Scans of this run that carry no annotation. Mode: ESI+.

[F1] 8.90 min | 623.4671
strong (>30%): 623.4662 621.4844 620.9856 620.4844
medium (5-30%): 621.4257 621.0573 620.9093 620.4126 619.9064 612.9642 612.4693 611.9644 605.4574 231.1954 175.1318 173.1503 117.0938 115.1127

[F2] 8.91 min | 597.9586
strong (>30%): 597.9535 231.1934 173.1524
medium (5-30%): 356.7796 347.2785 327.7587 299.2388 298.7388 289.2363 272.1953 269.7177 241.1991 233.1740 214.1532 175.1322 174.1555 117.0904 115.1105

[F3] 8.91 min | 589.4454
strong (>30%): 233.1747 231.1939 175.1316 173.1514 117.0912
medium (5-30%): 587.4590 580.7501 541.3920 523.3844 465.3412 407.3018 349.2578 292.2184 291.2245 234.1797 203.1659 115.1100 115.0748

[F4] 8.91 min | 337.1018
strong (>30%): 337.1039
medium (5-30%): 133.0983

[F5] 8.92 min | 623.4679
strong (>30%): 623.4636 621.4848 620.9847 620.4833
medium (5-30%): 621.4265 620.9133 620.4160 619.8975 617.8035 612.4630 611.9707 606.0248 604.8506 597.9525 174.1561
weak (<5%): 298.7328 282.2831 115.1110

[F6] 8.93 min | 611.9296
strong (>30%): 611.9238 609.9484 609.4482 608.9457
medium (5-30%): 601.4321 600.9329 600.4310 272.1965 243.1742 173.1528 115.1101
weak (<5%): 505.3365 301.7157 301.2141 231.1936 214.1548 185.1318 117.0889

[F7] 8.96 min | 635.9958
strong (>30%): 635.9907 627.4689
medium (5-30%): 634.4464 634.1040 629.4531 628.4842 628.1204 626.9828 405.3201 385.8005 357.3076 298.7234 294.9418 245.2194 243.1736 231.1981 214.1653 117.0905

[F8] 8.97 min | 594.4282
strong (>30%): 594.4243 592.4511 591.9472 591.4464 115.1115
medium (5-30%): 590.8266 559.9261 311.2501 299.2288 291.2096 289.2437 270.7205 269.7112 251.1264 241.1949 231.1938 217.2019 173.1534

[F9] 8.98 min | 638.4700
strong (>30%): 638.4664 636.4947 635.9894 635.4859
medium (5-30%): 635.0959 629.4543 627.9770 627.4683 626.9791 601.4333 369.2492 299.2461 289.2391 233.1721 231.1922 175.1321 173.1532 115.1098

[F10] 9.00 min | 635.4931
strong (>30%): 635.4882
medium (5-30%): 627.9802 627.4772 626.9753 173.1521 117.0908 115.1103
weak (<5%): 630.4660 629.9573 629.4500 628.4857 349.2504 327.7621 298.7417 269.7193 233.1720 231.1949 175.1315

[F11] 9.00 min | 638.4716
strong (>30%): 638.4678 636.4896 635.9916 635.4886
medium (5-30%): 629.4484 627.9749 627.4750 626.9748 269.7158 233.1737 231.1941 173.1524 117.0891
weak (<5%): 629.9491 299.2398 175.1335 157.1209 115.1111

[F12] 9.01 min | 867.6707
strong (>30%): 867.6589 173.1530
medium (5-30%): 810.3353 675.4810 641.9536 641.4674 325.2845 307.2416 269.7196 233.1735 232.1905 231.1959 175.1307 159.1383 133.0857 117.0910 115.1108 99.0792

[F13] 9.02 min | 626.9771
strong (>30%): 626.9756 298.7387 173.1524
medium (5-30%): 624.5396 623.4387 347.2721 328.2655 327.7594 291.2125 272.6991 269.7202 251.1801 241.1976 231.1931 214.1565 175.1305 117.0907 115.1113

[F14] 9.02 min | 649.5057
strong (>30%): 649.5071
medium (5-30%): 647.4595 646.9551 646.4623 645.9539 640.9933 633.4887 627.9862 505.3236 366.2549 365.1333 338.1096 337.1040 232.1996 173.1544 129.0876 115.1123 101.0641

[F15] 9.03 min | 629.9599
strong (>30%): 627.9733 627.4756 626.9746 327.7596 233.1723 231.1933 173.1519 115.1100
medium (5-30%): 626.7762 356.7806 328.2629 299.2450 298.7400 291.2168 272.1916 269.7198 241.1995 174.1564

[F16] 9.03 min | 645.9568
strong (>30%): 645.9512 642.4453
medium (5-30%): 640.9973 600.4343 592.6599 576.4847 550.2816 446.3061 405.3203 386.8041 309.1982 297.2752 255.0835 253.2075 225.1436 182.9039 173.1531 115.1144

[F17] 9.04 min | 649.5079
strong (>30%): 649.5038
medium (5-30%): 647.4428 646.9525 646.4523 645.9503 641.4961 640.9952 337.1007 173.1510
weak (<5%): 641.9894 627.9859 338.1202 320.2303 301.7274 296.8913 289.2368 116.1084 115.1094

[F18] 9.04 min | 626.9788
strong (>30%): 626.9753 173.1527
medium (5-30%): 385.8020 336.7674 327.7611 301.7223 298.7369 291.2142 289.2338 272.1956 270.2242 269.7179 243.1747 233.1723 231.1944 175.1319 117.0901 115.1109

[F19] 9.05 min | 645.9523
strong (>30%): 645.9521 642.4492
medium (5-30%): 643.4765 643.4374 642.9471 642.4965 641.9483 641.4910 640.9940 638.4367 637.9402 637.4570 626.8206 576.4941 510.3997 355.2624 281.2387 115.1108

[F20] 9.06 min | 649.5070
strong (>30%): 649.5042
medium (5-30%): 647.4586 646.9573 646.4532 645.9515 640.9858 337.1059 173.1537 117.0890
weak (<5%): 647.9540 641.4910 638.9596 637.9335 637.4357 269.2136 233.1712 231.1929 215.1440

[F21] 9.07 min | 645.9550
strong (>30%): 645.9515
medium (5-30%): 643.4683 642.9513 642.4537 641.9529 641.4894 640.9923 637.9354 637.4340 626.9746 611.7896 413.3165 367.7453 173.1520 134.0865 117.0932 115.1095 111.0803

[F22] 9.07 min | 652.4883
strong (>30%): 652.4811 650.5059 650.0042 649.5040
medium (5-30%): 650.4140 649.4331 648.9371 641.4913 640.9890 337.1055 173.1527 115.1123
weak (<5%): 649.9373 627.4732 626.9626 347.2789 338.1075 117.0873

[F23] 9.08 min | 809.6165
strong (>30%): 809.6124
medium (5-30%): 807.5608 709.9357 641.4397 640.4504 369.2660 329.2443 311.2186 289.2301 271.2334 267.2599 263.2351 261.2068 255.1500 231.1931 173.1514 115.1109 101.0980

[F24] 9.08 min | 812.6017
strong (>30%): 812.5917 810.6160 810.1128 809.6151
medium (5-30%): 810.7255 809.5509 801.1093 640.4461 371.2370 233.1750 231.1923 216.1688 215.1411 173.1523 145.1204 117.0873 115.1113
weak (<5%): 279.2252

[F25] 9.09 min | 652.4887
strong (>30%): 652.4817 650.5084 650.0052 649.5060
medium (5-30%): 649.4358 648.9339 641.4876 640.9898 627.4724 173.1541 115.1103
weak (<5%): 650.9286 649.9319 627.9791 370.7903 337.0991 231.1900 117.0916

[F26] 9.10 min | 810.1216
strong (>30%): 810.1184
medium (5-30%): 808.5155 808.4083 725.9113 676.4523 640.9541 640.4440 366.1328 327.7632 233.1738 231.1903 175.1340 174.1550 173.1494 157.1407 117.0892 115.1120 115.0730

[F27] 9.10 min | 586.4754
strong (>30%): 586.4712
medium (5-30%): 429.2675 368.2511 347.2798 337.2651 311.2570 300.2600 298.7405 272.1944 269.7227 243.1704 231.1977 214.1538 197.0831 195.1509 185.1308 173.1492 141.1670

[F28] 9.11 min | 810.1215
strong (>30%): 810.1152
medium (5-30%): 801.5988 640.9441 640.4459 233.1747 231.1947 175.1318 173.1517 117.0900 115.1103
weak (<5%): 807.6809 802.0928 801.1152 727.4764 347.2808 175.1568 175.0393 101.0959

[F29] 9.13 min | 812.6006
strong (>30%): 812.5939 810.6159 810.1132 809.6136
medium (5-30%): 809.1141 801.6000 233.1684 173.1514 117.0892
weak (<5%): 810.2700 809.9880 802.1023 801.0864 640.4349 272.7054 231.1929 175.1322 115.1109

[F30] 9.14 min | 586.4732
strong (>30%): 586.4711 214.1556 173.1497
medium (5-30%): 584.4442 548.9108 371.2675 359.2531 334.2887 301.2129 294.2012 283.2592 272.1981 270.2257 269.2473 255.2304 232.2024 160.9644 121.0989

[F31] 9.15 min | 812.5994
strong (>30%): 812.5947 810.6177 810.1157 809.6136
medium (5-30%): 231.1917 173.1520 117.0908 115.1105
weak (<5%): 802.1096 801.6029 801.1111 371.2389 365.1354 289.2317 233.1723 159.1357 123.9399 115.0749

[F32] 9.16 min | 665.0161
strong (>30%): 665.0125
medium (5-30%): 663.4615 661.9539 661.4418 658.8270 658.1434 656.9986 655.0001 563.3750 423.1927 343.2392 342.2565 310.3107 289.2300 235.0895 173.1517 146.0895 117.0900

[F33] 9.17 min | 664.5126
strong (>30%): 664.5092
medium (5-30%): 662.8344 662.5516 662.5089 661.9901 661.4642 658.4752 657.8174 656.4913 656.0068 270.2096 253.2146 243.1721 214.1566 184.1321 175.1291 115.1108 115.0717

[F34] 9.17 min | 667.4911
strong (>30%): 667.4889 665.5110 665.0117 664.5110
medium (5-30%): 665.8220 663.9997 656.4882 655.9902 640.9430 356.7856 347.2809 258.1984 251.1895 251.1360 175.1604 173.1508 117.0887 95.0870

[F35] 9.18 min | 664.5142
strong (>30%): 664.5103
medium (5-30%): 656.4965 655.9973 231.1943 173.1523
weak (<5%): 662.8226 662.5056 661.4338 658.9702 658.4750 656.9923 627.4678 356.7905 298.7412 291.2216 175.1356 117.0912 115.1119

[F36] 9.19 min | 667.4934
strong (>30%): 667.4889 665.5104 665.0096 664.5088
medium (5-30%): 659.4739 658.4642 657.0034 656.4940 655.9968 289.2352 272.1947 269.7127 233.1738 231.1943 173.1526 117.0912 115.1094 115.0759

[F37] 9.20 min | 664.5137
strong (>30%): 664.5096
medium (5-30%): 656.4979 173.1520
weak (<5%): 662.5541 662.5068 662.4593 658.9697 658.4755 656.9974 655.9960 495.2666 289.2351 233.1725 231.1916 175.1327 174.1591 117.0924 115.1112

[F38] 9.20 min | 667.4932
strong (>30%): 667.4883 665.5134 665.0113 664.5089
medium (5-30%): 656.9967 656.4974 655.9963 231.1934 175.1320 173.1521 117.0889 115.1103
weak (<5%): 658.4751 298.7385 289.2358 269.7142 232.2012 174.1571

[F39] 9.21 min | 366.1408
strong (>30%): 366.1372
medium (5-30%): 324.3384 305.1382 304.3022 303.1449 243.0950 195.1342 184.8854 158.9629 145.1012 133.0800 107.9677

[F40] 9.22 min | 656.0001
strong (>30%): 655.9964 327.7628 269.7173 231.1934 173.1528
medium (5-30%): 653.4993 359.2669 347.2732 299.2411 298.7386 289.2305 272.1946 243.1755 234.1750 233.1731 175.1337 117.0901 115.1093

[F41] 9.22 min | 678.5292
strong (>30%): 678.5229 365.1358
medium (5-30%): 676.4700 675.9833 675.4762 674.9741 664.4555 663.4534 620.4900 607.3983 552.3286 551.3277 495.2592 366.1420 337.1058 297.2798 255.2334 109.0653

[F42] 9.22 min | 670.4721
strong (>30%): 670.4681 667.9893 667.4890 666.9869
medium (5-30%): 668.4893 173.1519
weak (<5%): 659.4722 658.9775 658.4761 621.4130 371.2411 301.2183 243.1757 231.1923 214.1547 185.1342 117.0901 115.1100

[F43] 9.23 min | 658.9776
strong (>30%): 658.9754 656.9956 656.4962 655.9931 173.1520
medium (5-30%): 385.7975 357.2876 356.7803 347.2865 301.2156 298.7426 289.2374 272.1973 269.7198 231.1939 214.1533 115.1109 115.0738

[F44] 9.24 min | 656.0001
strong (>30%): 655.9953 173.1522
medium (5-30%): 405.3177 347.2737 327.7581 301.7175 301.2206 298.7383 289.2350 272.1955 270.2200 269.7173 243.1775 233.1732 231.1941 175.1304 174.1545 115.1111

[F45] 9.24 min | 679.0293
strong (>30%): 679.0236 675.9772
medium (5-30%): 677.4544 676.9807 676.4703 675.4723 670.0173 669.8752 664.4530 663.4506 607.3935 366.1411 365.1339 337.1062 309.7051 272.6956 173.1511 115.1127

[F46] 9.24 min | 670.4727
strong (>30%): 670.4684 667.9891 667.4899 666.9863
medium (5-30%): 668.4910 173.1517
weak (<5%): 667.5711 666.5143 659.4673 658.9764 658.4741 371.2397 272.1934 243.1741 231.1963 214.1522 117.0901 115.1117

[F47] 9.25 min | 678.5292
strong (>30%): 678.5256
medium (5-30%): 676.4806 675.9744 675.4758 674.9748 670.0044 663.4594 551.3299 365.1360 173.1533
weak (<5%): 676.9863 670.5188 656.9978 496.2737 337.1055 297.2716 255.2301 117.0892

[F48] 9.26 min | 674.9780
strong (>30%): 674.9710
medium (5-30%): 672.5024 671.9715 671.4780 670.9722 670.4956 670.0074 666.9506 365.1364 309.2838 281.2475 279.2333 255.2334 173.1501 115.1107
weak (<5%): 666.4725 627.0396 205.1096

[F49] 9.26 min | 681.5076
strong (>30%): 681.5029 679.5278 679.0259 678.5237
medium (5-30%): 678.9516 678.4512 677.9506 670.5020 670.0173 663.4498 495.2657 365.1352 337.1031 256.2333 255.2331 173.1510 115.1110
weak (<5%): 175.1320

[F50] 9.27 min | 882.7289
strong (>30%): 882.7209 289.2356 217.1789 145.1211
medium (5-30%): 866.6991 865.6968 649.5202 577.4666 506.4043 505.4091 433.3502 362.2954 361.2931 290.2412 218.1832 146.1261
weak (<5%): 711.8494 434.3525

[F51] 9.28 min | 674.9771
strong (>30%): 674.9748 670.9702
medium (5-30%): 672.5964 672.4929 671.9694 671.4704 670.0114 666.9569 666.4574 365.1358 337.1028 309.2715 283.2661 255.2329 231.1953 173.1516 117.0912 115.1079

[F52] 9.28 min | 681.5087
strong (>30%): 681.5045 679.5263 679.0277 678.5260
medium (5-30%): 678.9488 678.5866 678.4474 677.9550 677.4556 670.5144 670.0105 365.1365 337.1024 312.7571 297.2774 255.2280
weak (<5%): 655.9891 117.0874

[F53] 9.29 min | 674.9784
strong (>30%): 674.9752
medium (5-30%): 672.4988 671.9691 671.4698 670.9680 670.0186 666.9755 255.2311 173.1533 115.1107
weak (<5%): 666.4553 461.2941 405.3161 350.7760 310.2838 231.1927 157.1233 117.0865

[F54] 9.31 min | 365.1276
strong (>30%): 243.0931 195.1037 142.1159 141.1174

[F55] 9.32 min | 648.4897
strong (>30%): 646.5361 645.5113 603.4142 349.2548 337.1039 291.2171 289.2366 233.1721 231.1935 175.1280 173.1516 117.0911 115.1109
medium (5-30%): 466.3527 465.3358 407.2980 347.2833 290.7332

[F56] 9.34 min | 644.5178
strong (>30%): 644.5101 233.1720 175.1302 173.1516
medium (5-30%): 642.4716 623.4947 561.4507 337.2432 291.2097 269.7129 261.7082 231.1956 227.1990 137.1053 129.0762 118.0898 117.0909 115.1125

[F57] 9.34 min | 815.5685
strong (>30%): 815.5723 813.5916 813.0938 812.5925 812.0930
medium (5-30%): 811.1212 371.2406 173.1527 115.1114
weak (<5%): 811.6153 803.5746 718.5149 545.3710 370.2592 369.2596 301.2166 231.1956 214.1535

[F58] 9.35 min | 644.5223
strong (>30%): 644.5161 641.4471 356.7703 298.7371 291.2197 272.1920 244.1608 233.1705 233.0727 231.1959 175.1304 173.1552 166.1205 161.1511 158.9628 123.0804 117.0899 115.1100

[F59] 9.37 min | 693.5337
strong (>30%): 693.5286
medium (5-30%): 692.0297 691.5020 686.0140 685.5052 685.0099 231.2086
weak (<5%): 690.4813 527.3873 524.8609 482.3653 356.7866 298.7270 291.2150 249.1532 233.1779 117.0895 115.1127

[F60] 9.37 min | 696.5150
strong (>30%): 696.5079 694.5309 694.0365 693.5301
medium (5-30%): 693.6539 693.0233 688.0101 685.9905 685.0102 532.3956 469.3313 371.2870 233.1763 192.9520 173.1532 117.0885 107.9677 100.0891

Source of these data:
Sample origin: Homo sapiens
Instrument: maXis
Material: skin swab
Project: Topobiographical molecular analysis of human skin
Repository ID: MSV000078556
